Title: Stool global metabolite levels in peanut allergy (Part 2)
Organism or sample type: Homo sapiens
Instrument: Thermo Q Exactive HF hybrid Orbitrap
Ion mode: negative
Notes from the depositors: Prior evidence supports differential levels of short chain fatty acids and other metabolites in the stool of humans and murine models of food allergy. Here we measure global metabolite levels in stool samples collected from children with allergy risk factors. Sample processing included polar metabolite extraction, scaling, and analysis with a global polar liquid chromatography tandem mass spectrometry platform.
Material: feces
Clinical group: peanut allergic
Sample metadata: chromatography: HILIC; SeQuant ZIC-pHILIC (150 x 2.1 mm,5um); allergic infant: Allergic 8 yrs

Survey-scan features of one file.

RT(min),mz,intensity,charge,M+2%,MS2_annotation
3.22,245.9358,8.2e5,1,10,
3.22,305.1184,6.4e5,1,-,
3.26,329.2334,3.1e6,1,-,
3.26,247.1626,1.6e6,2,-,
3.26,233.1016,1.0e6,-,-,
3.26,248.1704,4.3e5,2,-,
3.26,260.1704,3.3e5,2,-,
3.28,234.1130,1.9e6,-,-,
3.28,252.5725,1.6e6,2,-,
3.28,253.1081,7.0e5,1,-,
3.28,246.1547,6.7e5,-,-,
3.28,403.2702,6.7e5,1,-,
3.28,275.1308,5.6e5,-,-,
3.28,331.2490,4.5e5,1,-,
3.28,293.1401,4.1e5,2,-,
3.28,351.2178,3.9e5,-,-,
3.28,211.1448,3.5e5,-,-,
3.31,248.0927,2.1e6,1,-,
3.31,297.1713,1.5e6,2,-,
3.31,391.1478,8.4e5,1,-,
3.31,327.2176,7.7e5,-,-,
3.31,282.1381,6.9e5,2,-,
3.31,313.1082,5.9e5,1,-,
3.31,391.4287,5.5e5,-,-,
3.31,465.3216,4.6e5,-,-,
3.31,495.3324,3.8e5,1,-,
3.35,187.0065,2.7e7,1,3,
3.35,255.1237,2.9e6,1,-,
3.35,277.1555,8.7e5,1,-,
3.35,245.5644,7.6e5,2,-,
3.35,449.3269,7.3e5,1,-,
3.35,224.0614,4.2e5,-,-,
3.38,391.2857,1.4e8,1,3,
3.38,200.1287,1.1e7,1,-,
3.38,296.1635,6.9e6,2,-,
3.38,593.3348,1.7e6,1,-,
3.38,783.5773,1.3e6,1,16,
3.38,153.0186,9.3e5,-,-,
3.38,437.2901,9.1e5,1,-,
3.38,246.0746,5.6e5,-,-,
3.38,487.3427,5.4e5,1,-,
3.38,448.3065,4.8e5,1,-,
3.38,234.1544,4.8e5,-,-,
3.38,269.1758,4.7e5,2,-,
3.38,343.0454,3.6e5,-,-,
3.41,234.1095,2.7e7,2,-,
3.41,295.1557,7.4e6,2,-,
3.41,591.3190,2.2e6,1,-,C33H43N4O6-
3.41,469.2258,1.2e6,1,-,
3.41,287.0230,9.7e5,-,-,
3.41,233.1469,8.0e5,2,-,
3.41,235.1078,7.3e5,2,-,
3.41,239.1284,5.4e5,-,-,
3.41,129.0912,4.0e5,-,-,
3.41,194.9882,3.8e5,-,-,
3.41,305.1872,3.5e5,-,-,
3.41,232.1187,3.5e5,-,-,
3.41,297.1341,3.2e5,-,-,
3.44,235.1171,3.5e7,2,-,
3.44,199.0759,1.5e7,1,-,
3.44,199.0704,5.7e6,2,-,
3.44,243.1712,5.2e6,1,-,
3.44,175.0428,2.2e6,-,-,
3.44,294.1478,2.1e6,2,-,
3.44,399.1479,1.5e6,1,-,
3.44,471.2420,1.4e6,1,-,
3.44,589.3028,9.0e5,-,-,
3.44,236.1150,8.7e5,2,-,
3.44,164.9774,6.6e5,-,-,
3.44,220.0973,6.5e5,-,-,
3.44,93.0334,4.1e5,-,-,
3.44,265.1442,3.7e5,-,-,
3.44,283.6480,3.2e5,-,-,
3.48,192.0622,5.5e6,-,-,
3.48,211.1336,2.9e6,1,-,
3.48,218.0853,1.5e6,-,-,
3.48,192.5636,5.9e5,-,-,
3.51,182.0452,2.6e7,1,-,
3.51,405.2647,1.2e7,1,-,
3.51,186.1130,3.7e6,1,-,
3.51,112.9626,2.9e6,-,-,
3.51,285.1706,1.0e6,-,-,
3.51,163.0394,1.0e6,-,-,
3.51,385.1326,1.0e6,-,-,
3.51,207.0657,9.2e5,1,-,
3.51,241.1441,7.0e5,-,-,
3.51,176.1124,6.3e5,-,-,
3.51,319.1659,6.1e5,-,-,
3.51,273.1704,5.7e5,-,-,
3.51,263.1401,5.7e5,-,-,
3.51,163.1045,4.6e5,-,-,
3.51,198.1256,4.2e5,-,-,
3.51,441.2851,4.1e5,-,-,
3.51,214.0752,3.9e5,-,-,
3.51,325.2014,3.5e5,-,-,
3.51,337.1770,3.3e5,-,-,
3.51,799.5736,3.2e5,-,-,
3.54,112.9845,2.9e8,1,-,
3.54,149.0599,8.8e7,1,-,
3.54,407.2803,6.6e7,1,2,
3.54,129.0546,4.1e7,1,-,
3.54,229.1554,6.0e6,1,2,
3.54,115.0754,5.2e6,1,-,
3.54,313.1287,2.7e6,1,2,
3.54,227.1285,2.2e6,-,-,
3.54,283.1547,1.5e6,1,-,
3.54,220.1387,1.4e6,2,-,
3.54,343.2122,1.1e6,1,-,
3.54,226.9780,1.0e6,-,-,
3.54,290.1357,9.9e5,2,-,
3.54,206.0818,8.3e5,1,-,
3.54,242.1065,8.2e5,2,-,
3.54,317.1503,7.6e5,-,-,
3.54,815.5675,7.1e5,-,-,
3.54,345.2279,6.5e5,-,-,
3.54,257.1300,6.5e5,2,-,
3.54,185.0540,5.8e5,-,-,
3.54,453.2852,5.3e5,-,-,
3.54,203.1282,4.5e5,-,-,
3.54,201.1126,4.5e5,-,-,
3.54,185.1177,4.1e5,-,-,
3.54,162.0969,4.1e5,-,-,
3.54,300.1930,4.0e5,-,-,
3.54,330.2034,3.8e5,-,-,
3.54,209.0815,3.6e5,-,-,
3.54,299.1862,3.5e5,-,-,
3.54,423.2759,3.4e5,-,-,
3.54,208.1281,3.3e5,-,-,
3.57,68.9946,7.8e6,-,-,
3.57,174.9853,6.6e6,1,-,
3.57,113.0062,3.5e6,-,-,
3.57,225.1128,2.2e6,1,-,
3.57,255.1595,1.2e6,-,-,
3.57,128.0834,1.1e6,-,-,
3.57,261.1241,1.1e6,1,-,
3.57,243.1146,9.2e5,2,-,
3.57,257.1756,8.3e5,-,-,
3.57,149.0928,6.3e5,-,-,
3.57,323.1609,5.1e5,-,-,
3.57,232.0589,4.1e5,2,-,
3.57,169.7704,3.9e5,-,-,
3.57,305.1504,3.5e5,-,-,
3.57,204.1257,3.5e5,-,-,
3.57,407.4306,3.4e5,-,-,
3.57,423.2744,3.2e5,-,-,
3.57,197.1179,3.2e5,-,-,
3.61,68.9946,8.4e6,-,-,
3.61,193.0865,2.7e6,1,-,
3.61,113.0064,2.6e6,-,-,
3.61,112.6999,3.4e5,-,-,
3.61,203.0013,3.3e5,-,-,
3.61,113.2701,3.3e5,-,-,
3.64,172.0972,2.5e6,-,-,
3.64,146.0240,1.2e6,-,-,
3.64,150.0965,4.3e5,-,-,
3.70,127.0754,9.7e6,1,-,
3.72,134.0061,1.3e6,1,-,
3.72,144.0448,7.9e5,1,-,
3.72,172.9907,4.8e5,-,-,
3.76,165.0549,6.5e6,1,-,
3.79,131.0703,1.4e7,1,-,
3.79,172.1098,4.6e5,-,-,
3.81,89.0233,2.5e6,1,-,
3.81,84.0080,3.3e5,-,-,
3.83,121.0285,2.9e6,1,-,
3.85,150.0010,4.4e6,1,2,
3.94,165.9783,5.1e6,1,4,
3.96,101.0780,4.3e5,-,-,
3.99,101.0412,4.8e5,-,-,
4.01,91.0210,3.2e6,1,2,
4.03,101.0780,5.1e5,-,-,
4.05,115.0390,2.7e6,1,-,
4.10,101.0415,4.9e5,1,-,
4.12,144.9747,3.2e5,-,-,
4.14,101.0597,3.9e7,1,-,
4.14,188.9858,5.6e6,1,3,
4.14,84.0080,3.8e5,-,-,
4.16,109.0285,4.8e5,-,-,
4.18,135.0442,2.5e6,1,-,
4.22,91.0542,1.6e6,1,-,
4.22,101.0782,5.3e5,1,-,
4.27,113.0347,6.1e5,1,-,
4.31,101.0412,5.1e5,1,-,
4.33,215.1396,6.4e5,-,-,
4.35,101.0779,5.0e5,1,-,
4.41,101.0784,3.4e5,-,-,
4.52,121.0285,1.2e6,1,-,
4.52,158.0816,3.9e5,-,-,
4.56,227.1398,1.8e6,-,-,
4.56,100.9847,5.3e5,-,-,
4.58,149.0269,3.7e6,-,-,
4.58,190.0538,1.7e6,-,-,
4.58,161.0812,1.0e6,-,-,
4.58,188.0350,4.2e5,-,-,
4.64,114.9354,4.3e5,-,-,
4.66,204.9808,7.3e5,1,-,
4.66,241.0827,5.9e5,-,-,
4.66,84.0080,4.0e5,-,-,
4.66,225.0765,3.2e5,-,-,
4.75,188.0712,3.2e6,1,-,
4.77,117.0546,7.2e6,1,-,
4.79,119.0162,5.9e5,-,-,
4.81,84.0080,3.5e5,-,-,
4.83,87.0585,6.1e5,-,-,
4.85,315.1448,5.7e5,1,-,
4.90,87.0588,1.2e6,-,-,
4.92,87.0292,1.6e6,-,-,
4.94,285.1706,4.7e5,-,-,
4.94,125.0091,3.2e5,-,-,
4.97,125.0346,2.7e7,1,-,
4.97,201.1238,8.6e5,1,-,
5.01,87.0294,3.3e6,-,-,
5.05,87.0586,4.4e6,-,-,
5.05,213.1239,6.7e5,1,-,
5.07,195.0657,8.8e6,1,-,
5.07,220.0644,3.9e5,1,-,
5.09,100.9845,3.5e5,-,-,
5.14,87.0588,4.5e6,1,-,
5.14,87.0298,3.7e6,-,-,
5.18,193.0500,5.6e6,1,-,
5.18,112.9846,6.3e5,-,-,
5.18,94.0285,3.5e5,-,-,
5.20,87.0440,3.6e8,1,-,
5.20,138.0188,2.8e6,1,-,
5.20,231.1346,1.3e6,1,-,
5.20,147.0654,7.2e5,-,-,
5.20,301.0349,3.9e5,1,-,
5.29,87.0590,4.5e6,1,-,
5.29,86.8516,4.7e5,-,-,
5.32,87.0586,4.6e6,1,-,
5.32,87.0298,3.9e6,1,-,
5.37,87.0293,4.6e6,-,-,
5.39,165.0549,2.7e7,1,-,
5.41,184.0608,7.7e5,1,-,
5.43,87.0297,2.4e6,-,-,
5.43,296.1136,5.7e5,1,-,
5.43,172.1097,5.3e5,2,-,
5.45,169.0135,3.5e5,-,-,
5.45,178.0462,3.3e5,2,-,
5.45,345.2278,3.2e5,-,-,
5.50,87.0292,1.1e6,-,-,
5.52,122.0237,1.2e7,1,-,
5.52,87.0295,9.1e5,-,-,
5.52,101.0598,4.3e5,-,-,
5.56,190.0505,8.0e6,1,-,
5.56,222.0768,5.3e5,1,-,
5.56,238.0717,3.6e5,1,-,
5.56,227.0670,3.3e5,1,-,
5.61,204.0662,1.1e6,1,-,
5.61,87.0591,4.3e5,-,-,
5.69,179.0345,4.9e5,-,-,
5.69,274.0932,3.3e5,-,-,
5.72,166.0173,4.3e6,1,-,
5.72,181.9946,9.6e5,1,5,
5.72,277.1192,6.0e5,1,-,
5.79,197.0451,5.8e5,1,-,
5.79,126.9964,5.6e5,-,-,
5.81,111.0190,6.5e7,1,-,
5.81,171.0386,4.5e5,2,-,
5.81,159.0293,3.7e5,-,-,
5.84,188.0924,3.8e5,1,-,
5.86,153.0185,2.6e6,1,-,
5.86,110.9980,8.2e5,1,-,
5.88,262.1298,4.1e6,1,1,
5.88,158.0453,8.2e5,1,1,
5.88,130.0866,4.3e5,-,-,
5.88,195.0518,3.4e5,-,-,
5.92,103.0391,4.5e5,-,-,
5.95,165.0411,3.4e6,1,-,
5.95,144.0448,3.5e5,-,-,
5.97,208.0754,1.2e6,-,-,
5.97,114.0676,1.1e6,-,-,
5.97,201.0877,7.6e5,-,-,
5.97,184.0611,4.1e5,-,-,
5.97,186.0767,3.3e5,1,-,
6.00,229.1442,5.5e5,1,-,
6.00,130.0866,4.6e5,-,-,
6.00,160.0432,3.5e5,-,-,
6.08,87.0077,1.4e6,1,2,
6.08,188.0349,1.3e6,-,-,
6.08,211.0721,5.3e5,-,-,
6.11,217.1192,2.2e6,-,-,C9H17N2O4-
6.11,179.0378,9.9e5,1,-,
6.13,73.0398,3.5e5,-,-,
6.18,202.0717,1.3e6,1,-,
6.18,160.0068,6.2e5,-,-,
6.18,73.0173,5.4e5,-,-,
6.18,355.0493,3.2e5,1,-,
6.20,113.0598,7.6e5,-,-,
6.24,227.1286,7.1e5,1,-,
6.24,73.0393,6.6e5,-,-,
6.26,165.0299,1.9e6,-,-,
6.26,155.0455,1.3e6,-,-,
6.26,73.0396,9.2e5,-,-,
6.26,177.0399,3.7e5,1,-,
6.29,73.0169,7.5e5,1,-,
6.33,73.0284,7.0e7,1,-,
6.33,218.1032,1.4e7,1,1,
6.33,281.0988,3.6e5,1,-,
6.37,209.0816,2.2e6,1,-,
6.37,73.0171,1.1e6,1,-,
6.37,437.2139,4.2e5,1,-,
6.37,110.9570,3.7e5,-,-,
6.37,160.0432,3.3e5,-,-,
6.40,188.0560,1.7e6,1,4,
6.40,73.0397,1.0e6,-,-,
6.40,157.0865,8.9e5,1,-,
6.40,218.9965,4.4e5,1,-,
6.42,244.1301,3.3e5,-,-,
6.46,73.0174,4.0e5,-,-,
6.51,147.0656,6.5e5,1,12,
6.51,73.0398,5.4e5,-,-,
6.53,280.0859,4.6e5,-,-,
6.53,73.0396,3.5e5,-,-,
6.55,251.0784,3.8e5,1,-,
6.58,130.0501,1.1e6,1,-,
6.58,225.1129,4.2e5,1,-,
6.63,181.0501,9.1e6,1,-,
6.63,166.0173,1.1e6,1,-,
6.65,107.0492,1.7e6,1,-,
6.65,151.0393,1.7e6,1,-,
6.65,93.0335,7.2e5,1,-,
6.67,121.0285,1.7e6,1,-,
6.67,164.0572,1.1e6,1,-,
6.69,187.1083,2.9e6,1,-,
6.84,103.0390,8.7e5,-,-,
6.87,111.0189,3.5e6,1,1,
6.87,243.0622,1.4e6,1,-,
6.87,84.0080,5.2e5,-,-,
6.87,137.0237,4.2e5,1,-,
6.89,306.0579,6.2e5,1,-,
6.89,194.9964,5.3e5,1,3,
6.97,133.0498,7.1e5,1,5,
6.97,116.0708,4.9e5,-,-,
6.97,97.0284,3.3e5,-,-,
7.00,248.1139,3.8e6,1,-,
7.00,85.0284,2.1e6,1,-,
7.00,292.1402,1.0e6,1,-,
7.00,245.0776,4.4e5,1,5,
7.00,311.1093,3.4e5,1,-,
7.02,164.0709,4.1e7,1,-,
7.02,160.0608,3.8e6,1,-,
7.02,174.0983,8.4e5,-,-,
7.02,215.1033,4.3e5,1,-,
7.02,139.0506,3.4e5,-,-,
7.07,164.1092,4.1e5,1,-,
7.10,203.1033,9.3e5,1,-,
7.10,188.0923,3.7e5,1,-,
7.15,135.0303,1.1e7,1,-,
7.17,117.0547,2.6e7,1,-,
7.19,172.0609,1.8e6,1,-,
7.19,89.0386,3.5e5,-,-,
7.19,117.0777,3.3e5,-,-,
7.21,243.1235,4.5e5,1,-,
7.24,89.0233,2.4e7,1,1,
7.26,161.0450,3.5e5,1,-,
7.31,91.0389,9.8e6,1,-,
7.31,165.0221,1.1e6,-,-,
7.31,151.0394,6.6e5,1,-,
7.31,71.0127,6.2e5,-,-,
7.33,253.1191,3.2e5,1,-,
7.47,151.0255,5.4e5,-,-,
7.50,143.0705,1.4e7,1,-,
7.50,180.0521,8.4e5,1,-,
7.55,146.9652,1.1e6,-,-,
7.55,181.0362,5.2e5,1,-,
7.57,130.1130,7.6e5,-,-,
7.60,204.0874,2.4e6,1,-,
7.60,267.0834,1.1e6,1,-,
7.63,130.0864,8.2e7,1,-,
7.65,355.0997,6.3e6,1,1,
7.65,130.0601,9.6e5,1,-,
7.65,119.0341,6.6e5,-,-,
7.65,201.1129,4.0e5,1,-,
7.68,292.1040,1.1e7,1,1,
7.68,585.2150,4.8e5,1,8,
7.71,130.1126,7.6e5,1,-,
7.73,130.1133,9.0e5,1,-,
7.73,448.1208,8.2e5,1,-,
7.76,128.0344,1.9e7,1,-,
7.76,133.0498,5.4e5,-,-,
7.76,173.0814,5.3e5,1,-,
7.76,147.0657,3.4e5,-,-,
7.79,155.0090,1.8e7,1,1,
7.79,269.0417,8.6e6,1,1,
7.79,111.0190,4.9e6,1,-,
7.79,362.0631,2.4e6,1,-,
7.79,499.1571,4.7e5,1,-,
7.82,139.0504,7.6e6,1,1,
7.82,91.0390,5.5e5,-,-,
7.82,206.0982,4.5e5,1,-,
7.84,206.0456,5.4e7,1,-,
7.84,163.0606,1.7e6,1,4,
7.84,103.0391,8.6e5,-,-,
7.84,193.0714,7.2e5,1,7,
7.84,226.0354,4.2e5,1,-,
7.87,137.0236,2.7e6,1,3,
7.87,223.0608,7.3e5,-,-,
7.87,162.0555,7.2e5,-,-,
7.87,205.9918,4.8e5,1,-,
